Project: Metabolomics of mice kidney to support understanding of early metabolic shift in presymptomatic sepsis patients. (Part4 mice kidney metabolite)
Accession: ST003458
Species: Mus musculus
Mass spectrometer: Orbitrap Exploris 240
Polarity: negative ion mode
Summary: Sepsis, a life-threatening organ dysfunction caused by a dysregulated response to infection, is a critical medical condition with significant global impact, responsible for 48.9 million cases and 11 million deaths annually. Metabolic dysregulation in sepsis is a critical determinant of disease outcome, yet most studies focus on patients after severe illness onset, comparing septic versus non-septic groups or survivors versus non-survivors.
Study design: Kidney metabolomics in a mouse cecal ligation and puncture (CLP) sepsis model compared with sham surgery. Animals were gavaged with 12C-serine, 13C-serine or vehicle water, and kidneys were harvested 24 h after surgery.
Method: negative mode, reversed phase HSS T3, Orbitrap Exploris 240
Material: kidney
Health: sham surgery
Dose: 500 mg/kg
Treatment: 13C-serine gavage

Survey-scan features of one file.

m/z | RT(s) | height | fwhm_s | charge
135.895 | 582 | 4.0e4 | 12 | -
496.790 | 582 | 4.0e4 | 7 | -
619.766 | 584 | 4.2e4 | 12 | -
462.878 | 585 | 8.2e4 | 67 | -
223.901 | 586 | 1.3e5 | 5 | -
754.739 | 586 | 4.1e4 | 8 | -
227.796 | 586 | 5.3e4 | 22 | -
488.778 | 587 | 4.2e4 | 11 | -
115.957 | 588 | 4.7e4 | 22 | -
219.951 | 590 | 1.2e5 | 11 | -
339.807 | 590 | 4.0e4 | 10 | -
123.902 | 592 | 2.5e5 | 136 | -
199.851 | 592 | 1.5e5 | 3 | -
223.901 | 592 | 1.3e5 | 13 | -
201.867 | 592 | 1.2e5 | 3 | -
561.865 | 592 | 8.2e4 | 5 | -
350.858 | 592 | 7.2e4 | 3 | -
229.862 | 592 | 5.7e4 | 12 | -
147.935 | 592 | 5.7e4 | 14 | -
162.934 | 592 | 5.3e4 | 22 | -
202.929 | 592 | 5.2e4 | 16 | -
262.858 | 592 | 5.1e4 | 11 | -
157.863 | 592 | 4.3e4 | 36 | -
263.866 | 592 | 4.1e4 | 27 | -
146.884 | 592 | 4.1e4 | 36 | -
274.859 | 592 | 4.8e4 | 41 | -
738.766 | 592 | 4.4e4 | 10 | -
130.984 | 592 | 4.2e4 | 21 | -
257.919 | 592 | 4.1e4 | 51 | -
672.779 | 592 | 4.1e4 | 31 | -
349.903 | 593 | 4.2e4 | 50 | -
190.934 | 595 | 6.9e4 | 79 | -
285.853 | 595 | 4.6e4 | 21 | -
657.749 | 595 | 4.2e4 | 84 | -
346.863 | 597 | 4.4e4 | 30 | -
596.010 | 599 | 2.5e5 | 4 | 1
619.016 | 599 | 5.5e4 | 3 | -
189.858 | 599 | 4.9e4 | 176 | -
407.187 | 600 | 1.8e5 | 5 | -
475.175 | 600 | 6.2e4 | 3 | -
654.806 | 600 | 4.7e4 | 21 | -
485.130 | 600 | 4.2e4 | 5 | -
325.833 | 601 | 5.5e4 | 11 | -
564.331 | 602 | 5.3e4 | 3 | -
294.880 | 602 | 4.1e4 | 37 | -
162.893 | 602 | 4.9e4 | 137 | -
480.811 | 602 | 4.3e4 | 159 | -
341.076 | 603 | 1.6e5 | 4 | -
318.070 | 603 | 8.5e4 | 5 | -
299.096 | 603 | 7.9e4 | 5 | -
390.098 | 603 | 6.2e4 | 3 | -
390.873 | 603 | 5.9e4 | 25 | -
380.069 | 603 | 4.9e4 | 3 | -
366.090 | 603 | 4.6e4 | 3 | -
175.910 | 603 | 4.5e4 | 7 | -
248.922 | 603 | 4.1e4 | 7 | -
84.991 | 604 | 4.2e4 | 30 | -
223.901 | 604 | 9.6e4 | 9 | -
292.869 | 604 | 4.8e4 | 94 | -
672.780 | 604 | 4.5e4 | 17 | -
358.841 | 606 | 5.0e4 | 203 | -
414.851 | 606 | 4.9e4 | 32 | -
425.169 | 606 | 4.1e4 | 10 | -
227.796 | 606 | 4.9e4 | 15 | -
223.902 | 608 | 1.1e5 | 6 | -
147.935 | 608 | 5.0e4 | 13 | -
398.887 | 608 | 4.9e4 | 61 | -
89.941 | 608 | 4.9e4 | 42 | -
178.961 | 608 | 4.3e4 | 3 | -
544.818 | 608 | 4.5e4 | 13 | -
219.951 | 609 | 1.3e5 | 37 | -
201.859 | 609 | 1.0e5 | 5 | -
175.962 | 609 | 7.8e4 | 5 | -
561.865 | 609 | 7.3e4 | 6 | -
500.784 | 609 | 5.2e4 | 14 | -
262.858 | 609 | 4.8e4 | 3 | -
223.951 | 609 | 4.7e4 | 40 | -
87.925 | 609 | 4.6e4 | 69 | -
202.929 | 609 | 4.2e4 | 13 | -
162.934 | 609 | 4.1e4 | 13 | -
350.858 | 609 | 4.1e4 | 19 | -
176.949 | 609 | 4.1e4 | 36 | -
175.910 | 610 | 4.1e4 | 8 | -
610.810 | 610 | 5.2e4 | 20 | -
489.826 | 612 | 4.4e4 | 105 | -
223.901 | 613 | 1.1e5 | 3 | -
474.192 | 613 | 4.7e4 | 52 | -
754.740 | 613 | 4.5e4 | 26 | -
381.232 | 614 | 3.1e5 | 5 | 1
297.925 | 615 | 4.8e4 | 12 | -
223.901 | 616 | 1.1e5 | 5 | -
229.862 | 616 | 5.4e4 | 9 | -
426.829 | 616 | 4.6e4 | 121 | -
425.170 | 616 | 4.4e4 | 7 | -
413.195 | 616 | 4.1e4 | 5 | -
120.908 | 616 | 5.5e4 | 52 | -
673.742 | 619 | 4.1e4 | 52 | -
357.922 | 619 | 4.1e4 | 61 | -
223.900 | 621 | 9.7e4 | 12 | -
306.908 | 621 | 4.2e4 | 9 | -
